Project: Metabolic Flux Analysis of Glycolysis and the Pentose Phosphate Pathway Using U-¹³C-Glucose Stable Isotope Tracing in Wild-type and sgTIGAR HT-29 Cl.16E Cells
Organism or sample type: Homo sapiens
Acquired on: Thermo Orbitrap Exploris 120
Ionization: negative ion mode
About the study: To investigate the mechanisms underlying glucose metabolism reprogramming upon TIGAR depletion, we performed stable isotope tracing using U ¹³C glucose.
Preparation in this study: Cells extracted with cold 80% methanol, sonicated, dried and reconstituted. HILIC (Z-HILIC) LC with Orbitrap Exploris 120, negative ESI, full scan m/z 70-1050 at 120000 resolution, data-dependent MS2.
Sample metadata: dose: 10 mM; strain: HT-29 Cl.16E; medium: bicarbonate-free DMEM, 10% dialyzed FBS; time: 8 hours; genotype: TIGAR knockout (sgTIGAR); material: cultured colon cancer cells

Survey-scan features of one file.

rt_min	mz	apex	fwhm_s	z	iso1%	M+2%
4.54	159.0023	1.3e6	2	-	-	-
4.54	154.9474	1.3e6	2	-	-	-
4.54	203.0285	1.2e6	4	-	-	-
4.54	196.9943	1.1e6	2	1	6	7
4.54	215.0650	5.2e5	2	-	-	-
4.54	127.0512	3.7e5	1	-	-	-
4.54	417.0480	3.6e5	2	-	-	-
4.54	335.0449	3.3e5	2	-	-	-
4.54	499.0510	2.9e5	2	-	-	-
4.54	687.0181	2.4e5	3	1	21	45
4.54	177.0404	2.1e5	4	-	-	-
4.54	419.0547	1.9e5	2	-	-	-
4.54	124.0074	1.9e5	6	-	-	-
4.54	172.9579	9.8e5	2	-	-	-
4.54	286.0488	5.0e5	3	-	-	-
4.54	280.0286	3.0e5	3	-	-	-
4.54	232.9247	1.9e5	3	-	-	-
4.55	165.0405	7.7e5	4	-	-	-
4.55	173.0454	7.3e5	2	-	-	-
4.55	128.0353	6.2e5	2	-	-	-
4.55	200.0678	5.0e5	4	-	-	-
4.55	183.0606	4.8e5	4	-	-	-
4.55	139.0434	4.4e5	4	-	-	-
4.55	92.0345	4.3e5	8	-	-	-
4.55	83.0251	3.6e5	6	-	-	-
4.55	77.0155	2.2e5	4	-	-	-
4.55	75.0088	2.0e5	4	-	-	-
4.55	135.0299	1.8e5	5	-	-	-
4.55	248.0533	5.9e5	3	1	7	-
4.55	185.0544	3.7e5	2	-	-	-
4.55	250.0600	2.2e5	2	-	-	-
4.56	211.0013	8.1e5	3	1	8	-
4.56	170.0435	6.6e5	3	-	-	-
4.56	149.0752	5.1e5	1	-	-	-
4.56	298.1296	2.2e5	7	1	23	-
4.56	173.0180	1.7e5	2	-	-	-
4.56	242.0758	1.6e6	2	1	11	-
4.56	109.0407	1.4e6	1	-	-	-
4.56	244.0826	5.3e5	2	-	-	-
4.56	148.0719	4.8e5	1	-	-	-
4.56	416.1450	3.3e5	3	-	-	-
4.56	428.0638	1.8e5	2	-	-	-
4.57	150.0786	6.9e5	1	-	-	-
4.57	256.0915	3.3e5	2	-	-	-
4.57	286.1021	1.3e6	3	1	12	6
4.57	212.0289	4.3e5	3	-	-	-
4.57	499.2183	4.2e5	3	-	-	-
4.57	235.0562	3.5e5	3	-	-	-
4.57	125.0357	2.4e5	3	-	-	-
4.57	487.1781	1.8e5	3	-	-	-
4.57	136.0517	1.8e5	5	-	-	-
4.57	269.0878	1.8e5	2	-	-	-
4.58	167.0438	1.5e6	3	-	-	-
4.58	322.1133	8.5e5	3	1	18	7
4.58	148.0719	7.9e5	1	-	-	-
4.58	316.1230	5.6e5	2	-	-	-
4.58	234.0529	5.1e5	3	-	-	-
4.58	101.0720	4.1e5	3	-	-	-
4.58	134.0472	3.4e5	42	-	-	-
4.58	233.0495	2.9e5	3	-	-	-
4.58	132.0681	1.7e5	3	-	-	-
4.58	149.0753	1.2e6	2	-	-	-
4.58	150.0786	8.7e5	2	-	-	-
4.58	318.1297	5.5e5	2	1	12	-
4.58	112.0517	4.9e5	4	-	-	-
4.58	146.0590	4.2e5	3	-	-	-
4.58	563.1671	2.0e5	1	-	-	-
4.58	314.1102	2.0e5	2	-	-	-
4.58	481.1639	1.9e5	2	-	-	-
4.59	317.1264	7.6e5	2	-	-	-
4.59	91.0505	6.8e5	10	-	-	-
4.59	309.0680	4.8e5	4	1	15	-
4.59	391.0710	4.4e5	4	1	19	-
4.59	203.0205	4.1e5	3	-	-	-
4.59	477.1191	3.9e5	3	1	23	-
4.59	559.1222	3.6e5	3	1	23	12
4.59	641.1252	3.2e5	2	1	25	14
4.59	84.0455	2.6e5	3	-	-	-
4.59	231.0369	2.5e5	3	-	-	-
4.59	131.0647	2.5e5	3	-	-	-
4.59	581.1041	2.3e5	3	-	-	-
4.59	723.1284	2.3e5	3	-	-	-
4.59	369.1221	2.0e5	3	-	-	-
4.59	645.1700	2.0e5	2	-	-	-
4.59	413.0530	6.1e5	4	-	-	-
4.59	249.0468	4.9e5	4	1	8	-
4.59	331.0500	4.7e5	4	-	-	-
4.59	473.0741	4.5e5	3	-	-	-
4.59	395.1159	3.7e5	2	-	-	-
4.59	499.1010	2.4e5	3	1	24	-
4.60	555.0772	4.0e5	4	1	21	-
4.60	495.0561	3.7e5	4	1	15	8
4.61	577.0592	3.3e5	4	1	18	-
4.61	637.0803	2.6e5	4	-	-	-
4.61	158.9391	2.4e5	10	-	-	-
4.61	719.0832	2.2e5	3	-	-	-
4.61	743.0448	2.0e5	4	-	-	-
4.63	116.9286	7.7e5	3	-	-	-
4.64	738.9999	3.7e5	4	1	19	-
4.64	116.9725	3.1e5	3	-	-	-
4.64	492.9905	2.9e5	4	1	16	-
4.64	203.0231	1.9e5	12	-	-	-
4.64	590.9674	1.8e5	4	1	19	-
4.64	551.0324	6.1e5	5	-	-	-
4.64	656.9967	5.4e5	4	1	18	-
4.64	574.9936	4.6e5	4	1	17	6
4.64	633.0354	4.4e5	4	1	19	-
4.64	672.9707	2.2e5	3	1	19	-
4.64	509.0217	2.1e5	4	1	24	-
4.65	143.9915	5.5e5	2	-	-	-
4.65	345.0155	2.7e5	4	-	-	-
4.65	427.0186	2.2e5	4	1	14	-
4.65	116.9286	9.2e5	2	-	-	-
4.65	410.9873	4.3e5	4	-	-	-
4.65	194.9058	3.6e5	4	-	-	-
4.65	116.9725	3.3e5	2	-	-	-
4.66	160.9355	3.0e5	5	-	-	-
4.66	88.0404	3.0e5	12	-	-	-
4.67	239.0398	1.5e6	2	1	7	-
4.67	112.0517	5.3e5	5	-	-	-
4.67	171.0063	5.0e5	1	-	-	-
4.67	563.0112	3.9e5	2	-	-	-
4.67	133.0526	3.2e5	1	-	-	-
4.67	322.1133	2.5e5	2	1	18	-
4.67	481.0081	5.6e5	3	1	11	-
4.67	139.0433	4.5e5	5	-	-	-
4.67	137.0356	4.1e5	2	-	-	-
4.67	399.0050	3.5e5	3	-	-	-
4.67	378.1518	2.5e5	2	1	17	-
4.67	645.0145	2.4e5	2	-	-	-
4.67	168.0431	2.3e5	1	-	-	-
4.67	313.1130	1.8e5	2	-	-	-
4.68	133.0529	1.1e6	1	-	-	-
4.68	134.0563	8.2e5	1	-	-	-
4.68	562.1259	4.7e5	3	1	21	-
4.68	115.0423	4.5e5	1	-	-	-
4.68	104.0353	4.1e5	1	-	-	-
4.68	234.9989	3.6e5	3	-	-	-
4.68	200.0678	3.0e5	3	-	-	-
4.68	176.0441	2.8e5	2	-	-	-
4.68	135.0299	2.0e5	5	-	-	-
4.68	170.0572	1.5e6	4	-	-	-
4.68	165.0404	1.0e6	2	-	-	-
4.68	319.0912	5.5e5	3	-	-	-
4.68	89.0244	5.4e5	4	-	-	-
4.68	78.9590	5.1e5	4	-	-	-
4.68	209.1547	3.8e5	4	-	-	-
4.68	183.0606	3.0e5	3	-	-	-
4.68	356.9944	1.8e5	4	-	-	-
4.69	216.0238	1.6e6	3	1	8	15
4.69	171.0064	8.5e5	2	-	-	-
4.69	480.1227	6.6e5	3	1	14	-
4.69	737.2257	5.7e5	2	1	25	-
4.69	75.0088	2.9e5	3	-	-	-
4.69	136.0517	2.5e5	4	-	-	-
4.69	197.0220	2.4e5	3	-	-	-
4.69	153.0282	2.2e5	2	-	-	-
4.69	644.1290	2.1e5	3	-	-	-
4.69	274.9915	2.0e5	4	-	-	-
4.69	301.1040	2.0e5	2	-	-	-
4.69	402.1646	1.8e5	2	-	-	-
4.69	265.0331	1.7e5	3	-	-	-
4.69	114.0197	1.6e6	2	1	8	16
4.69	398.1197	1.6e6	3	1	17	-
4.69	152.9958	7.4e5	4	-	-	-
4.69	388.1490	7.2e5	2	1	18	15
4.69	655.2226	6.5e5	2	1	27	-
4.69	95.0251	5.9e5	3	-	-	-
4.69	299.0972	5.9e5	2	1	15	-
4.69	116.0457	5.4e5	2	-	-	-
4.69	106.0420	3.9e5	1	-	-	-
4.69	77.0155	2.9e5	3	-	-	-
4.69	117.0297	2.7e5	2	-	-	-
4.69	253.0094	2.6e5	3	-	-	-
4.69	70.0298	2.6e5	3	-	-	-
4.69	257.0431	2.5e5	2	-	-	-
4.69	819.2290	2.5e5	2	-	-	-
4.69	656.1077	2.2e5	2	1	22	-
4.69	281.2486	2.0e5	61	-	-	-
4.69	117.0491	1.9e5	3	-	-	-
4.69	292.0722	1.8e5	3	-	-	-
4.70	107.0454	1.7e6	1	-	-	-
4.70	134.0563	1.2e6	3	-	-	-
4.70	573.2195	1.0e6	2	1	19	-
4.70	308.0978	1.0e6	3	1	14	16
4.70	165.0405	9.4e5	3	-	-	-
4.70	189.0128	7.3e5	1	-	-	-
4.70	319.1268	6.6e5	3	1	13	-
4.70	288.0917	5.1e5	2	-	-	-
4.70	135.0597	5.0e5	2	-	-	-
4.70	168.0431	4.6e5	1	-	-	-
4.70	213.0493	4.6e5	3	-	-	-
4.70	92.0345	3.6e5	7	-	-	-
4.70	289.0952	3.3e5	2	1	33	-
4.70	133.0143	2.8e5	4	-	-	-
4.70	830.3223	2.5e5	2	1	43	-
4.70	219.0338	2.2e5	4	-	-	-
4.70	912.3254	2.0e5	2	1	37	-
4.70	196.0544	1.8e5	4	-	-	-
4.70	76.0314	1.8e6	1	-	-	-
4.70	145.0619	1.8e6	2	-	-	-
4.70	272.0864	7.8e5	3	1	29	18
4.70	184.0591	3.6e5	3	-	-	-
4.70	299.1016	3.4e5	2	-	-	-
4.70	93.0458	2.9e5	4	-	-	-
4.70	784.1503	2.6e5	3	1	40	-
4.70	253.1445	2.2e5	4	-	-	-
4.70	324.0830	1.9e5	3	-	-	-
4.71	259.0741	1.4e6	2	-	-	-
4.71	260.0775	1.3e6	2	-	-	-
4.71	186.0383	7.5e5	1	-	-	-
4.71	112.0517	5.9e5	3	-	-	-
4.71	228.0642	5.9e5	2	-	-	-
4.71	245.0755	4.4e5	2	1	28	19
4.71	427.0874	4.3e5	4	-	-	-
4.71	282.0901	4.2e5	3	-	-	-
4.71	84.0455	2.1e5	3	-	-	-
4.71	275.0965	1.9e5	3	-	-	-
4.71	361.1381	1.0e6	2	1	40	18
4.71	72.0091	8.0e5	4	-	-	-
4.71	424.5790	6.3e5	5	2	33	-
4.71	264.0909	2.1e5	2	-	-	-
4.71	192.0229	7.9e5	2	-	-	-
4.71	364.1482	3.8e5	2	1	11	-
4.72	281.0867	1.2e6	3	-	-	-
4.72	237.0800	6.7e5	2	-	-	-
4.72	284.0968	3.7e5	3	-	-	-
4.72	458.1918	6.1e5	2	1	29	19
4.72	446.1515	3.6e5	2	1	39	13
4.72	187.0417	2.9e5	5	-	-	-
4.72	427.5891	2.9e5	4	2	49	-
4.72	144.0278	2.4e5	4	-	-	-
4.73	186.0384	1.1e6	3	-	-	-
4.73	190.0163	1.0e6	3	-	-	-
4.73	191.0196	5.2e5	3	-	-	-
4.73	188.0451	1.7e5	3	-	-	-
4.74	192.0230	1.1e6	2	-	-	-
4.74	179.0561	4.1e5	4	-	-	-
4.74	350.0445	2.7e5	4	1	31	17
4.74	268.0415	2.1e5	4	-	-	-
4.74	520.1883	4.0e5	3	1	47	18
4.74	432.0476	2.4e5	4	1	41	-
4.74	353.1491	1.8e5	4	-	-	-
4.75	91.0505	5.0e5	8	-	-	-
4.76	146.9660	1.8e6	3	-	-	-
4.76	514.0506	1.8e5	4	-	-	-
4.76	415.1459	6.7e5	3	-	-	-
4.76	194.9058	3.2e5	2	-	-	-
4.76	475.1669	2.4e5	3	1	26	-
4.77	478.1414	8.2e5	3	1	17	-
4.77	90.0188	4.9e5	1	-	-	-
4.77	87.0087	8.5e5	1	-	-	-
4.78	451.1224	2.0e5	3	-	-	-
4.79	319.1356	1.7e6	2	-	-	-
4.79	105.0387	1.2e6	2	-	-	-
4.79	90.0188	8.5e5	2	-	-	-
4.79	116.9286	8.0e5	4	-	-	-
4.79	76.0315	7.7e5	3	-	-	-
4.79	317.1289	6.0e5	2	-	-	-
4.79	159.0298	4.0e5	1	-	-	-
4.79	286.1239	3.6e5	2	-	-	-
4.79	318.1323	2.3e5	2	-	-	-
4.79	203.0230	2.0e5	5	-	-	-
4.79	311.1088	8.5e5	2	1	10	-
4.79	278.9814	3.8e5	4	-	-	-
4.79	404.1046	3.7e5	6	1	14	-
4.79	162.0683	2.9e5	2	-	-	-
4.80	308.0988	1.1e6	3	1	21	-
4.80	195.0510	7.7e5	3	-	-	-
4.80	416.1445	4.4e5	7	-	-	-
4.80	185.0762	2.9e5	3	-	-	-
4.80	97.0295	2.1e5	2	-	-	-
4.80	222.0619	1.8e5	2	-	-	-
4.80	170.0572	1.0e6	3	-	-	-
4.80	116.9286	8.9e5	2	-	-	-
4.80	202.0788	8.3e5	3	-	-	-
4.80	359.1194	8.1e5	3	1	23	-
4.80	118.0510	7.4e5	3	-	-	-
4.80	117.0194	6.8e5	2	-	-	-
4.80	177.0405	6.6e5	2	1	10	10
4.80	165.0405	6.3e5	3	-	-	-
4.80	131.0462	6.1e5	2	-	-	-
4.80	367.1053	5.9e5	3	1	17	-
4.80	469.0292	5.6e5	20	1	16	-
4.80	159.0299	5.4e5	2	-	-	-
4.80	85.0295	4.7e5	2	-	-	-
4.80	101.0244	3.3e5	3	-	-	-
4.80	492.9905	3.2e5	19	-	-	-
4.80	738.9998	3.0e5	12	1	28	-
4.80	284.0987	2.2e5	2	-	-	-
4.80	71.0138	2.2e5	2	-	-	-
4.81	125.0245	4.9e5	2	-	-	-
4.81	99.0088	4.1e5	3	-	-	-
4.81	672.9707	2.5e5	18	1	20	-
4.81	509.0218	2.4e5	20	1	16	-
4.81	427.0186	2.4e5	20	-	-	-
4.81	590.9675	2.4e5	19	1	17	-
4.81	821.0029	1.9e5	4	-	-	-
4.81	75.0088	1.7e5	2	-	-	-
4.81	387.0261	8.6e5	21	-	-	-
4.81	410.9873	5.2e5	20	1	16	-
4.81	656.9967	4.7e5	13	1	18	-
4.81	143.9915	4.7e5	4	-	-	-
4.81	574.9936	4.1e5	20	-	-	-
4.81	345.0155	3.3e5	20	-	-	-
4.81	72.9931	1.9e5	3	-	-	-
4.81	290.0881	1.7e5	3	-	-	-
4.81	551.0324	4.6e5	20	1	19	-
4.81	633.0354	3.1e5	20	-	-	-
4.81	92.0345	2.7e5	4	-	-	-
4.81	614.9862	2.0e5	13	-	-	-
4.82	116.9725	3.2e5	4	-	-	-
4.82	114.0561	2.2e5	15	-	-	-
4.83	116.9286	7.4e5	1	-	-	-
4.85	116.0717	3.1e5	3	-	-	-
4.86	91.0504	4.1e5	2	-	-	-
4.87	347.1030	2.7e5	4	1	14	28
4.87	92.0344	2.3e5	1	-	-	-
4.89	116.9725	3.7e5	5	-	-	-
4.89	116.9286	8.4e5	7	-	-	-
4.92	142.0203	3.5e5	2	-	-	-
4.93	168.9894	2.3e5	2	-	-	-
4.93	328.9843	2.2e5	20	-	-	-
4.94	119.9470	2.0e5	18	-	-	-
4.94	201.0711	2.7e5	4	-	-	-
4.94	168.9894	2.5e5	2	-	-	-
4.95	194.9058	7.7e5	8	-	-	-
4.95	91.0504	4.1e5	1	-	-	-
4.95	142.0203	3.2e5	3	-	-	-
4.96	223.0200	5.7e5	9	-	-	-
4.97	116.9286	8.6e5	8	-	-	-
4.97	116.9725	3.9e5	3	-	-	-
4.97	92.0345	2.1e5	3	-	-	-
4.98	168.9894	2.6e5	6	-	-	-
4.99	91.0505	4.0e5	7	-	-	-
5.00	201.0711	2.9e5	6	-	-	-
5.00	92.0345	2.1e5	4	-	-	-
5.01	168.0247	8.4e5	2	-	-	-
5.01	374.0834	4.3e5	2	1	4	5
5.01	314.0624	3.1e5	2	-	-	-
5.01	130.0874	2.7e5	7	-	-	-
5.02	103.0037	2.6e5	1	-	-	-
5.03	142.0203	2.7e5	2	-	-	-
5.04	103.0037	3.2e5	2	-	-	-
5.04	116.9725	3.5e5	6	-	-	-
5.06	143.9915	8.2e5	16	-	-	-
5.06	142.0203	2.7e5	9	-	-	-
5.08	91.0504	3.6e5	3	-	-	-
5.08	134.8947	3.5e5	17	-	-	-
5.08	265.0331	3.3e5	4	-	-	-
5.09	217.0583	2.0e5	2	-	-	-
5.09	187.0634	1.8e5	1	-	-	-
5.10	154.0622	9.0e5	9	-	-	-
5.10	152.9959	6.4e5	1	-	-	-
5.10	114.0561	5.4e5	2	-	-	-
5.10	542.0608	3.6e5	4	-	-	-
5.10	624.0642	2.1e5	4	1	18	-
5.10	167.0461	1.8e5	1	-	-	-
5.10	116.0628	1.7e5	3	-	-	-
5.11	158.0459	2.5e5	2	1	13	-
5.11	201.0711	6.1e5	2	-	-	-
5.11	185.0567	5.4e5	2	1	13	-
5.11	378.0547	5.3e5	4	1	11	-
5.11	168.9894	3.3e5	7	-	-	-
5.11	187.0635	2.8e5	1	-	-	-
5.11	779.0989	2.2e5	3	1	30	-
5.12	78.9589	1.0e6	3	-	-	-
5.12	615.0925	6.8e5	3	1	18	-
5.12	236.0305	3.0e5	3	-	-	-
5.12	467.0603	2.6e5	2	-	-	-
5.12	704.0979	2.5e5	2	-	-	-
5.12	786.1014	1.8e5	2	-	-	-
5.12	454.0965	1.7e5	2	-	-	-
5.12	152.9958	1.4e6	2	1	4	-
5.12	688.1242	1.4e6	2	1	19	5
5.12	217.0586	1.3e6	2	1	4	-
5.12	202.0788	7.9e5	3	1	15	-
5.12	925.1620	5.8e5	2	1	26	-
5.12	770.1274	4.6e5	2	1	30	-
5.12	313.9738	4.0e5	2	-	-	-
5.12	697.0957	4.0e5	3	1	19	-
5.12	429.1044	3.9e5	2	-	-	-
5.12	903.1809	3.6e5	2	1	21	-
5.12	666.1425	3.2e5	2	-	-	-
5.12	272.0072	2.8e5	4	-	-	-
5.12	852.1304	2.8e5	2	1	24	-
5.12	556.1647	2.7e5	3	1	29	-
5.12	215.0457	2.7e5	3	-	-	-
5.12	555.0714	2.2e5	3	1	22	-
5.12	536.0640	2.0e5	3	-	-	-
5.12	881.1983	1.8e5	2	1	37	-
5.13	533.0894	9.3e5	2	1	15	-
5.13	203.0867	4.5e5	2	-	-	-
5.13	473.0682	3.0e5	3	-	-	-
5.13	88.0404	2.5e5	17	-	-	-
5.13	568.2050	1.5e6	3	1	7	-
5.13	460.0578	4.7e5	4	1	13	-
5.13	195.0510	2.9e5	5	-	-	-
5.13	435.1732	2.6e5	2	-	-	-
5.13	580.1648	2.4e5	2	1	28	31
